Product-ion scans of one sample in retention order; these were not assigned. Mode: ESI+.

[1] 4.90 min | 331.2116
97.1063 : 455;
99.0810 : 641;
125.0970 : 625;
149.0632 : 772;
153.0926 : 512;
189.1060 : 430;
223.1636 : 422;
229.0703 : 398;
250.9459 : 439;
263.0810 : 406;
279.2038 : 439;
313.2149 : 406;
315.1141 : 439;
331.2142 : 999

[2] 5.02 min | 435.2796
115.0890 : 411;
121.1007 : 389;
139.0488 : 999;
143.1123 : 455;
147.1186 : 448;
155.1064 : 397;
182.9704 : 463;
189.0897 : 389;
265.1456 : 375;
330.0230 : 389;
377.2950 : 404;
397.2289 : 411;
419.3433 : 492;
433.1388 : 360

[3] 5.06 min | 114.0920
90.9501 : 111;
114.0913 : 999

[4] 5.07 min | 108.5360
87.0029 : 815;
96.0142 : 999;
98.0114 : 753

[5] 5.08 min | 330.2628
93.0667 : 375;
98.9833 : 624;
105.0309 : 478;
112.0783 : 397;
130.0477 : 382;
133.1032 : 433;
149.0606 : 999;
174.9928 : 543;
183.1080 : 404;
221.1961 : 389;
254.9978 : 433;
279.2292 : 558;
291.0760 : 455;
314.0280 : 389

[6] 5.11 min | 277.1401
90.9766 : 461;
104.0776 : 469;
107.0863 : 330;
107.9665 : 400;
133.1055 : 530;
137.0935 : 538;
149.0294 : 382;
162.0956 : 556;
188.0167 : 295;
207.1435 : 452;
218.1114 : 287;
220.0887 : 513;
233.1314 : 999;
260.8768 : 356

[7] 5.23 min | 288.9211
98.1020 : 354;
111.1249 : 409;
119.0855 : 488;
133.1056 : 393;
151.0970 : 157;
158.0515 : 440;
158.9875 : 212;
193.1873 : 252;
195.1124 : 315;
220.9302 : 330;
235.2065 : 999;
255.1930 : 354;
273.1780 : 409;
287.1553 : 393

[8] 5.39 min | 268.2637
155.1163 : 999;
156.0635 : 369;
168.1059 : 492;
183.1425 : 602;
207.1352 : 629;
207.8941 : 82;
214.9116 : 643;
215.1769 : 753;
224.1508 : 452;
228.9321 : 547;
249.1387 : 821;
250.2475 : 862;
251.1918 : 793

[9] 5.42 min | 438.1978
127.1107 : 604;
145.1049 : 625;
166.9865 : 656;
185.1468 : 541;
237.1742 : 520;
264.1656 : 635;
289.1768 : 593;
303.2028 : 728;
342.8941 : 614;
378.9572 : 593;
403.2460 : 625;
409.7509 : 656;
418.2733 : 864;
438.1974 : 999

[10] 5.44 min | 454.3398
127.1129 : 230;
140.0703 : 218;
147.0872 : 249;
149.0636 : 256;
166.0538 : 249;
189.1225 : 256;
196.1329 : 260;
230.1187 : 222;
278.8752 : 199;
310.8694 : 222;
392.0595 : 226;
408.2633 : 264;
425.3486 : 222;
454.3423 : 999

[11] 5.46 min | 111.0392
81.5184 : 454;
87.3483 : 106;
88.0212 : 469;
90.5259 : 538;
96.0104 : 356;
98.5099 : 469;
99.5276 : 999;
108.5374 : 560;
111.0411 : 250

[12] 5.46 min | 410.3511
149.0586 : 357;
156.0833 : 260;
159.0928 : 381;
207.1436 : 757;
213.1404 : 285;
240.1653 : 297;
247.1157 : 315;
259.1332 : 369;
262.2466 : 333;
274.2328 : 363;
285.1041 : 303;
408.2716 : 266;
408.7212 : 406;
410.3505 : 999

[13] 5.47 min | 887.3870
223.1310 : 237;
229.0824 : 301;
359.1802 : 319;
387.0099 : 278;
389.1951 : 233;
390.8833 : 287;
433.2112 : 233;
473.2841 : 246;
573.2092 : 228;
617.3280 : 242;
708.1584 : 242;
742.3600 : 260;
855.4808 : 219;
887.3861 : 999

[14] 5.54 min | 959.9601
109.0621 : 247;
140.0656 : 257;
372.2112 : 252;
463.0986 : 294;
547.3500 : 261;
577.1425 : 275;
693.4603 : 275;
821.4858 : 261;
878.4012 : 238;
916.5611 : 318;
917.2714 : 247;
931.7476 : 243;
957.9629 : 378;
959.9556 : 999

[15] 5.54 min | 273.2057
123.1163 : 999;
135.1130 : 422;
145.1024 : 293;
163.1503 : 431;
181.1559 : 733;
185.0439 : 467;
231.0453 : 504;
237.1924 : 211;
254.2539 : 623;
255.1994 : 92

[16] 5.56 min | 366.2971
111.1187 : 789;
144.0866 : 539;
145.0498 : 933;
172.9366 : 670;
184.0717 : 723;
191.1014 : 736;
237.2262 : 999;
259.1557 : 657;
294.1947 : 802;
305.1825 : 776;
311.2690 : 855;
347.2552 : 736;
348.2598 : 684;
351.2115 : 828

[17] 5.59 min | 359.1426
94.9441 : 205;
136.9221 : 265;
149.0587 : 230;
150.1359 : 230;
183.1022 : 236;
190.9548 : 247;
215.1312 : 261;
229.1578 : 222;
256.0991 : 208;
285.2453 : 208;
324.1377 : 219;
341.1290 : 579;
344.2206 : 230;
359.1377 : 999

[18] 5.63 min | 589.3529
109.0662 : 153;
120.9573 : 320;
172.9444 : 173;
190.9522 : 273;
289.1447 : 999;
289.2443 : 161;
298.2283 : 186;
306.1729 : 234;
307.1545 : 231;
322.2704 : 584;
323.2720 : 228;
330.1801 : 159;
337.1134 : 159;
341.1708 : 184

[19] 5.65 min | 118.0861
75.6044 : 15;
118.0873 : 999

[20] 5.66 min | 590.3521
120.9585 : 406;
121.0722 : 297;
190.9570 : 364;
207.0607 : 297;
208.0229 : 328;
209.1541 : 312;
289.1461 : 999;
290.1465 : 759;
311.1236 : 531;
322.2683 : 401;
361.1986 : 333;
438.0988 : 312;
494.0670 : 390;
555.2568 : 323

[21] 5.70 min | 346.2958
86.0600 : 575;
104.0742 : 492;
125.1371 : 333;
185.0872 : 439;
185.1494 : 416;
246.0918 : 340;
272.2260 : 325;
278.8951 : 477;
293.2135 : 348;
306.9352 : 568;
309.1717 : 333;
328.2521 : 272;
344.3311 : 424;
346.2955 : 999

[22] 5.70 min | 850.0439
161.0950 : 455;
212.0911 : 479;
226.8943 : 707;
231.0604 : 422;
265.1843 : 503;
311.1252 : 430;
357.9907 : 430;
388.7874 : 422;
507.3269 : 439;
508.2497 : 479;
752.1742 : 439;
807.9975 : 999;
808.1398 : 422;
809.0029 : 544

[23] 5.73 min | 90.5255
79.0214 : 370;
88.0201 : 999

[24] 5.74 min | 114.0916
98.5357 : 51;
114.0946 : 999

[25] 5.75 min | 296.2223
90.9710 : 514;
95.0835 : 685;
114.0951 : 871;
213.7677 : 485;
215.1855 : 999;
235.1760 : 442;
241.2077 : 599;
253.9433 : 485;
260.1678 : 685;
263.2390 : 428;
277.1316 : 856;
277.2163 : 614;
277.2541 : 542;
278.1286 : 157

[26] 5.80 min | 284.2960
109.0953 : 832;
177.1843 : 100;
195.1346 : 799;
216.9212 : 566;
227.1788 : 316;
237.0332 : 999;
260.9284 : 799;
264.1332 : 832;
266.2824 : 899;
267.1399 : 466

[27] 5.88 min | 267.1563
99.0831 : 999;
109.1057 : 428;
115.0890 : 520;
133.1033 : 459;
157.1207 : 449;
159.1155 : 469;
189.1635 : 459;
209.1082 : 387;
221.1549 : 500;
249.1418 : 265;
250.3041 : 316;
251.1983 : 602

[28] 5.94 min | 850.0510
181.1063 : 503;
265.1376 : 559;
291.1578 : 512;
365.2299 : 536;
379.2746 : 551;
445.2933 : 512;
524.9580 : 448;
563.9568 : 448;
583.1807 : 456;
712.0789 : 527;
802.2510 : 448;
807.9966 : 999;
808.9949 : 543;
850.0593 : 807

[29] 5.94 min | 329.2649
109.0663 : 374;
121.0985 : 503;
135.1200 : 488;
137.1309 : 351;
149.0612 : 999;
195.0931 : 381;
259.2422 : 450;
261.0570 : 359;
262.7427 : 427;
267.1595 : 351;
279.2372 : 503;
293.2170 : 366;
313.2750 : 412;
327.3344 : 450

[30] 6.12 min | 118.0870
118.0858 : 999;
118.1416 : 36

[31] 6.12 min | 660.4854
89.0849 : 590;
125.0627 : 572;
147.1018 : 518;
317.2176 : 608;
354.2060 : 518;
365.1377 : 863;
365.1833 : 999;
399.1807 : 554;
403.2581 : 545;
411.1849 : 518;
527.1878 : 545;
549.2497 : 509;
643.4555 : 527;
660.4856 : 645

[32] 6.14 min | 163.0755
84.9608 : 556;
105.0335 : 739;
124.0875 : 168;
144.9613 : 326;
163.0783 : 999

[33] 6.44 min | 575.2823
187.1510 : 78;
277.2210 : 85;
296.1140 : 79;
314.0599 : 81;
317.0332 : 85;
388.6933 : 79;
443.2484 : 88;
451.2987 : 72;
455.3349 : 366;
456.3658 : 77;
471.3231 : 87;
572.2720 : 70;
573.3787 : 70;
575.2820 : 999

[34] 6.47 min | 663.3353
179.1240 : 44;
195.0653 : 41;
235.1670 : 47;
249.1856 : 43;
312.3361 : 50;
337.2193 : 48;
363.2796 : 46;
387.2446 : 45;
399.0851 : 55;
543.3864 : 148;
544.3846 : 64;
563.4094 : 109;
660.4846 : 51;
663.3380 : 999

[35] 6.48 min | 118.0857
111.7146 : 194;
118.0859 : 999

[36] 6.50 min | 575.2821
102.0655 : 155;
133.0896 : 136;
163.0706 : 140;
223.0539 : 144;
301.1329 : 168;
315.2095 : 140;
370.2771 : 136;
383.7787 : 155;
460.2626 : 131;
495.4024 : 209;
539.3754 : 125;
559.3680 : 123;
572.3721 : 155;
575.2819 : 999

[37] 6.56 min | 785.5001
89.0622 : 215;
117.0915 : 357;
133.0900 : 221;
177.1113 : 183;
214.2357 : 205;
221.1375 : 243;
264.2622 : 183;
379.2431 : 183;
681.1450 : 190;
686.3951 : 234;
688.5217 : 999;
689.5309 : 888;
690.5239 : 291;
693.4730 : 256

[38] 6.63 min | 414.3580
85.0270 : 150;
105.0697 : 138;
129.0658 : 143;
133.9694 : 134;
253.2660 : 127;
271.1612 : 129;
302.1514 : 166;
303.0020 : 143;
364.3034 : 134;
367.2842 : 141;
369.1686 : 148;
385.2600 : 145;
397.3014 : 178;
414.3560 : 999

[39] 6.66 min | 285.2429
90.9748 : 346;
111.1157 : 398;
139.1144 : 261;
152.1497 : 196;
191.1894 : 229;
203.1746 : 268;
209.1543 : 307;
209.1859 : 424;
250.2381 : 353;
266.2375 : 340;
268.8616 : 294;
269.2007 : 327;
285.2465 : 999

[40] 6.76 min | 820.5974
89.0597 : 172;
117.0960 : 111;
133.0896 : 204;
169.1944 : 197;
192.0259 : 127;
213.2247 : 120;
257.2542 : 178;
271.1647 : 157;
303.1890 : 126;
473.2973 : 133;
635.4879 : 129;
691.3057 : 120;
803.5727 : 141;
820.5955 : 999

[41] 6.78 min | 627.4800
133.0859 : 260;
231.0303 : 249;
235.0969 : 284;
235.1274 : 268;
241.2171 : 233;
303.1786 : 253;
318.2238 : 249;
325.2382 : 999;
327.2372 : 323;
339.2338 : 245;
339.9628 : 249;
395.1673 : 253;
428.3714 : 257;
467.3093 : 257

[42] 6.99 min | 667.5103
140.0673 : 65;
169.1176 : 41;
200.1960 : 44;
331.6860 : 42;
337.1041 : 58;
339.1714 : 42;
339.2501 : 999;
340.2555 : 215;
343.2243 : 59;
351.2509 : 891;
352.2559 : 360;
367.2802 : 57;
506.3724 : 98;
664.4669 : 51

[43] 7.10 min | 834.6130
89.0604 : 300;
133.0830 : 219;
134.0936 : 195;
263.0036 : 214;
297.1787 : 190;
317.2011 : 198;
515.2650 : 217;
516.2550 : 225;
595.4252 : 249;
601.3800 : 200;
684.3659 : 225;
808.9987 : 203;
818.5760 : 214;
834.6123 : 999

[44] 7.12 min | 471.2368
168.1496 : 90;
181.1222 : 107;
185.1143 : 90;
188.1014 : 112;
210.1097 : 109;
221.1607 : 134;
311.2655 : 111;
319.2315 : 101;
391.2736 : 191;
391.3402 : 247;
392.3417 : 114;
464.8200 : 96;
468.3625 : 92;
471.2377 : 999

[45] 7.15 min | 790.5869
97.1043 : 335;
117.0895 : 400;
134.0913 : 417;
183.2103 : 329;
185.1981 : 359;
221.1489 : 394;
249.1793 : 329;
317.2021 : 359;
341.0669 : 317;
354.2693 : 317;
493.3515 : 335;
582.4702 : 359;
600.1912 : 317;
790.5900 : 999

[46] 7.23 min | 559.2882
221.0781 : 22;
311.1896 : 53;
322.2508 : 21;
332.1463 : 20;
439.3349 : 46;
441.3423 : 21;
451.3334 : 23;
455.3318 : 24;
479.3464 : 36;
479.3854 : 35;
541.4954 : 35;
542.4976 : 38;
553.4741 : 21;
559.2888 : 999

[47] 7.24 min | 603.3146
102.0676 : 28;
239.0901 : 33;
274.1780 : 22;
300.1679 : 30;
317.1892 : 25;
360.1154 : 27;
375.2149 : 25;
483.3661 : 60;
485.3529 : 22;
500.3642 : 28;
506.4053 : 23;
532.7021 : 36;
601.4228 : 26;
603.3142 : 999

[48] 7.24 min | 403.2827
156.0189 : 126;
165.1574 : 111;
213.1865 : 476;
216.9184 : 101;
255.2317 : 184;
261.2530 : 116;
293.2068 : 146;
303.1891 : 136;
339.2450 : 107;
359.2408 : 132;
365.2528 : 105;
395.7921 : 136;
401.3147 : 249;
403.2816 : 999

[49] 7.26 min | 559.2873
120.9848 : 132;
185.1253 : 101;
195.0571 : 132;
219.0640 : 163;
221.1432 : 126;
303.2342 : 108;
323.2044 : 128;
328.1803 : 122;
336.2603 : 105;
339.2560 : 105;
479.3948 : 134;
480.4865 : 106;
505.3413 : 112;
559.2863 : 999

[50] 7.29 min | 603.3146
86.9216 : 140;
125.0950 : 129;
206.8951 : 154;
211.1053 : 131;
239.0886 : 342;
259.0600 : 131;
309.2944 : 138;
317.2567 : 122;
323.2009 : 180;
335.1967 : 161;
391.2809 : 131;
483.4237 : 143;
523.4224 : 159;
603.3142 : 999

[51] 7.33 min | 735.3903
221.1370 : 67;
241.2508 : 73;
296.1959 : 63;
371.2453 : 58;
378.3318 : 64;
396.2070 : 58;
527.3834 : 58;
609.6811 : 75;
615.4426 : 161;
634.4531 : 56;
635.4573 : 56;
671.2874 : 59;
731.2925 : 65;
735.3909 : 999

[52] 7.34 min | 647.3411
151.1141 : 160;
205.1599 : 180;
239.1466 : 144;
280.1646 : 152;
293.1656 : 152;
319.2362 : 155;
347.2580 : 190;
348.2558 : 185;
527.3846 : 322;
530.3275 : 147;
544.0527 : 144;
567.4362 : 211;
644.4993 : 136;
647.3420 : 999

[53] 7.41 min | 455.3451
89.0604 : 525;
109.0974 : 508;
139.0417 : 618;
149.1291 : 466;
151.0995 : 500;
177.1127 : 830;
217.0970 : 584;
221.1401 : 999;
330.3227 : 474;
348.7200 : 466;
444.8194 : 542;
447.8349 : 500;
449.3170 : 677;
453.3157 : 796

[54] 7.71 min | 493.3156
121.1007 : 224;
175.0133 : 227;
209.1514 : 188;
210.1185 : 246;
242.1504 : 205;
251.0461 : 988;
307.1114 : 728;
363.1717 : 999;
364.1755 : 221;
419.2325 : 805;
475.2975 : 866;
476.2990 : 523;
491.3448 : 260;
493.3111 : 830

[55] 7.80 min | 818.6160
133.0865 : 538;
161.1201 : 393;
195.1299 : 420;
252.1344 : 407;
327.2009 : 372;
345.2388 : 372;
347.2559 : 999;
446.1279 : 517;
470.1621 : 372;
494.1771 : 462;
631.4194 : 400;
661.4191 : 372;
816.5754 : 427;
818.6168 : 937

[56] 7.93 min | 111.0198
97.0128 : 999;
109.0237 : 973;
111.0224 : 843

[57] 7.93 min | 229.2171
117.0917 : 310;
127.0838 : 419;
141.9423 : 338;
163.1453 : 297;
184.8837 : 317;
184.8986 : 270;
190.1107 : 358;
201.0606 : 203;
201.1854 : 756;
219.2022 : 398;
221.2229 : 128;
229.2135 : 999

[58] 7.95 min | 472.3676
107.0885 : 84;
141.9517 : 102;
149.0951 : 82;
149.1291 : 91;
151.0932 : 91;
154.1300 : 82;
171.1194 : 96;
185.1278 : 87;
197.1197 : 100;
213.1608 : 90;
375.3511 : 85;
425.0781 : 94;
456.3304 : 84;
472.3705 : 999

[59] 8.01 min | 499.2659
97.0632 : 77;
125.0948 : 75;
163.1478 : 65;
177.1103 : 75;
217.0793 : 68;
225.1847 : 77;
340.3257 : 76;
373.2168 : 64;
439.3181 : 106;
459.1118 : 73;
484.3677 : 70;
496.4262 : 86;
497.3590 : 132;
499.2688 : 999

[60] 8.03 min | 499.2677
123.1150 : 130;
177.0150 : 130;
177.1102 : 119;
221.1459 : 113;
245.1303 : 111;
355.2615 : 124;
383.3387 : 126;
418.2975 : 113;
419.3715 : 126;
479.5192 : 111;
496.3289 : 149;
497.3416 : 122;
497.3584 : 224;
499.2690 : 999

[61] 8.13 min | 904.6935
115.1103 : 242;
116.8897 : 122;
117.0914 : 164;
173.1583 : 288;
191.1621 : 140;
290.9274 : 126;
303.2274 : 135;
442.3413 : 129;
465.3565 : 140;
507.3365 : 135;
549.4410 : 155;
887.6996 : 164;
888.6754 : 177;
904.6905 : 999

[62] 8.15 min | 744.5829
111.1167 : 441;
133.0851 : 488;
213.1581 : 418;
241.1957 : 496;
243.0052 : 480;
265.1911 : 418;
347.2333 : 403;
363.2233 : 403;
381.3063 : 395;
608.4930 : 403;
699.9626 : 403;
727.5547 : 403;
742.5128 : 449;
744.5779 : 999

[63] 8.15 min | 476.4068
109.0975 : 545;
125.1150 : 561;
138.1362 : 958;
143.1047 : 553;
159.1195 : 561;
177.1608 : 619;
191.1780 : 503;
219.2054 : 503;
349.2180 : 495;
362.2162 : 487;
403.2024 : 999;
423.3589 : 751;
442.3889 : 537;
459.2619 : 627

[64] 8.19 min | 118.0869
102.0554 : 209;
116.0292 : 224;
118.0851 : 999

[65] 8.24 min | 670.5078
111.1209 : 356;
145.1242 : 269;
203.1350 : 269;
205.1044 : 265;
289.1161 : 310;
349.2810 : 324;
365.1313 : 265;
456.8702 : 315;
487.2995 : 274;
546.0724 : 269;
603.5032 : 283;
612.0551 : 269;
667.6210 : 310;
670.5089 : 999

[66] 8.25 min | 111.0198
88.0031 : 999;
91.0241 : 421;
97.0093 : 496;
98.0096 : 383;
98.9585 : 158;
100.0114 : 563;
100.9919 : 278;
106.0153 : 443;
109.0185 : 406

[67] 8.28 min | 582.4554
95.0835 : 526;
133.0898 : 868;
139.1073 : 464;
175.1448 : 491;
178.1117 : 639;
180.9163 : 535;
181.0340 : 745;
197.2285 : 508;
255.2122 : 500;
262.8909 : 579;
291.2357 : 579;
355.1829 : 500;
579.4347 : 491;
582.4582 : 999

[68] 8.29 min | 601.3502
98.1217 : 369;
125.1349 : 416;
135.0435 : 375;
161.1014 : 999;
269.1060 : 349;
269.1288 : 537;
295.0955 : 349;
295.1672 : 436;
327.1761 : 456;
338.3008 : 362;
565.4022 : 375;
582.5079 : 422;
582.5148 : 597;
599.4319 : 731

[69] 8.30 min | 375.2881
173.1302 : 228;
190.9037 : 156;
200.1624 : 232;
242.8439 : 101;
284.8727 : 22;
332.2586 : 116;
343.2955 : 181;
346.2225 : 22;
361.2933 : 217;
361.3311 : 80;
371.0197 : 36;
375.2870 : 999

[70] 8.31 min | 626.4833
101.0698 : 894;
135.0068 : 639;
215.1303 : 697;
223.0985 : 755;
226.9932 : 999;
241.1862 : 708;
291.1917 : 825;
297.1961 : 639;
317.1715 : 651;
341.2617 : 639;
357.1865 : 651;
371.2354 : 639;
577.8834 : 790;
624.3356 : 639

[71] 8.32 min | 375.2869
89.0623 : 365;
90.9748 : 241;
147.1186 : 246;
200.1695 : 346;
208.0259 : 270;
216.9213 : 251;
217.0795 : 260;
238.9163 : 227;
263.2296 : 246;
307.8695 : 241;
353.2525 : 303;
357.2917 : 341;
361.3009 : 303;
375.2872 : 999

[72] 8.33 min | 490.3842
108.0844 : 692;
110.9407 : 535;
115.1105 : 981;
117.0956 : 535;
136.9820 : 535;
147.1186 : 614;
173.1530 : 999;
174.1650 : 561;
241.1986 : 543;
253.1965 : 579;
272.6987 : 596;
285.2688 : 543;
291.2169 : 587;
357.2766 : 570

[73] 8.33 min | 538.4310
131.0654 : 337;
177.1130 : 412;
195.1264 : 456;
204.1875 : 387;
242.1566 : 350;
274.1121 : 412;
295.2391 : 343;
300.2953 : 387;
327.0360 : 325;
339.2852 : 362;
357.2992 : 406;
437.2840 : 425;
534.9158 : 343;
538.4375 : 999

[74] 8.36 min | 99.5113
99.5130 : 999

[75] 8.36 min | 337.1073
95.0830 : 999;
121.1030 : 850;
151.0752 : 412;
151.0972 : 710;
151.1143 : 464;
153.1273 : 657;
163.1124 : 491;
173.1313 : 579;
195.1488 : 570;
235.2373 : 535;
302.2934 : 386;
317.2814 : 605;
319.2959 : 596;
337.1055 : 657

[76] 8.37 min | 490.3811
89.0605 : 470;
115.1105 : 865;
121.1095 : 655;
140.0681 : 487;
157.0859 : 562;
173.1538 : 512;
216.9185 : 546;
217.1092 : 520;
230.1520 : 479;
240.7420 : 537;
255.2313 : 999;
255.2918 : 479;
469.8010 : 529;
488.1160 : 604

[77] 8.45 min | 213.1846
195.1204 : 395;
213.1874 : 999

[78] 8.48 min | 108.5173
80.8200 : 999;
98.0115 : 413;
99.5150 : 350

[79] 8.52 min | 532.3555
175.1055 : 395;
197.0358 : 450;
271.1025 : 364;
271.2236 : 358;
291.0808 : 999;
309.2796 : 370;
347.1368 : 721;
403.2039 : 845;
404.2070 : 721;
459.2653 : 863;
460.2690 : 438;
515.3224 : 395;
516.3342 : 542;
529.4909 : 389

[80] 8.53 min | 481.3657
90.9787 : 361;
105.9949 : 333;
132.9888 : 305;
147.1187 : 261;
197.2260 : 311;
231.2058 : 389;
236.2476 : 294;
312.3120 : 272;
391.2022 : 316;
409.0111 : 289;
444.0277 : 261;
452.9441 : 400;
479.3607 : 289;
481.3686 : 999

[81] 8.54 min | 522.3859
76.0788 : 366;
106.8829 : 396;
115.1115 : 999;
116.1134 : 391;
117.0916 : 692;
159.1413 : 594;
173.1516 : 539;
174.1590 : 559;
185.1324 : 623;
196.1524 : 391;
215.1623 : 341;
231.1997 : 341;
243.1909 : 346;
381.3350 : 376

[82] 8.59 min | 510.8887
101.0977 : 281;
113.0612 : 304;
229.2177 : 331;
231.1933 : 381;
234.1832 : 287;
235.7922 : 309;
243.1566 : 292;
251.1885 : 292;
261.2161 : 392;
340.2229 : 298;
474.3788 : 292;
476.4506 : 326;
500.3702 : 304;
509.3410 : 999

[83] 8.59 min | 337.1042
132.9886 : 255;
148.1353 : 30;
151.0921 : 215;
200.8575 : 210;
225.9071 : 105;
228.2406 : 305;
237.0852 : 205;
257.2454 : 60;
260.8641 : 120;
318.1526 : 370;
318.2022 : 230;
319.2705 : 180;
326.8308 : 210;
337.1080 : 999

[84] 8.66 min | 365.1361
109.1036 : 259;
132.9841 : 414;
175.1317 : 363;
184.8845 : 274;
241.0504 : 392;
241.2171 : 377;
246.9314 : 392;
278.0757 : 340;
282.9968 : 281;
305.2450 : 429;
328.1081 : 289;
347.3219 : 459;
363.2911 : 318;
365.1329 : 999

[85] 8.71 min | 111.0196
109.0193 : 999;
111.0160 : 681

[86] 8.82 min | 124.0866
105.9539 : 180;
124.0883 : 999

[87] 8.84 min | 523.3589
99.1246 : 104;
117.0507 : 106;
133.0826 : 89;
158.9650 : 89;
193.1431 : 91;
196.8712 : 142;
283.1505 : 89;
381.3272 : 167;
382.3311 : 204;
404.4881 : 111;
456.8228 : 93;
507.4475 : 107;
521.4319 : 98;
523.3605 : 999

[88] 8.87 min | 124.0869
105.9600 : 184;
124.0864 : 999

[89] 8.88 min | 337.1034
89.0585 : 544;
96.9555 : 375;
101.0637 : 410;
107.0843 : 392;
109.0973 : 357;
163.1477 : 464;
174.9869 : 518;
200.9759 : 294;
233.0802 : 259;
310.1090 : 348;
319.2812 : 321;
330.8430 : 500;
335.2981 : 303;
337.1078 : 999

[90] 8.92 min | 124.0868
123.9613 : 163;
124.0372 : 308;
124.0868 : 999;
124.1096 : 163;
124.1273 : 179

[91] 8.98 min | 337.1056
89.0548 : 218;
121.0941 : 232;
135.1200 : 354;
167.9203 : 281;
177.1103 : 272;
184.8952 : 304;
196.0800 : 223;
200.9535 : 241;
218.9227 : 327;
258.8647 : 272;
267.1303 : 223;
289.2647 : 300;
293.2034 : 281;
337.1045 : 999

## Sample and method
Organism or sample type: Homo sapiens
MS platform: maXis
Treatment: personal products resumed
Method: C18 positive ESI, maXis Q-TOF
Time: week 9
Material: skin swab, Face
Clinical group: healthy
Study: BP-Microbiome Skin samples 12 volunteers
